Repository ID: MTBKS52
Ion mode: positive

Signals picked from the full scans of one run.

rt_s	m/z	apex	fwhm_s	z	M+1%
702	113.970	6.2e1	10	-	-
702	100.512	4.7e1	4	-	-
702	403.149	1.0e1	5	-	-
703	143.964	3.2e1	3	-	-
703	113.026	1.7e1	5	-	-
703	243.895	1.3e1	3	-	-
703	366.393	1.2e1	5	-	-
704	159.970	1.0e1	4	-	-
704	623.242	8.1e0	5	-	-
704	110.021	3.4e1	5	-	-
704	165.991	2.1e1	5	-	-
704	138.981	9.1e0	6	-	-
705	469.242	8.9e1	3	-	-
705	558.178	2.4e1	4	-	-
706	527.241	8.0e1	4	1	30
706	530.275	2.2e1	5	-	-
706	114.079	1.1e1	6	-	-
707	496.346	9.4e1	8	-	-
707	488.247	3.5e1	4	-	-
707	115.964	2.6e1	8	-	-
707	560.173	1.7e1	5	-	-
707	101.069	1.3e1	5	-	-
708	158.968	6.8e1	17	-	-
708	154.986	2.5e1	4	-	-
708	153.970	9.3e0	3	-	-
708	522.294	1.1e2	5	-	-
708	336.266	4.3e1	4	-	-
708	138.994	1.1e1	4	-	-
709	1471.032	6.1e0	3	-	-
710	117.963	1.4e1	6	-	-
710	112.538	7.4e0	5	-	-
710	145.983	7.1e0	5	-	-
711	145.947	2.0e1	4	-	-
711	101.074	1.5e1	4	-	-
711	159.969	1.2e1	5	-	-
711	366.391	8.1e0	5	-	-
711	201.016	5.1e0	5	-	-
711	184.990	4.0e1	5	-	-
711	130.967	2.4e1	11	-	-
711	100.013	1.2e1	4	-	-
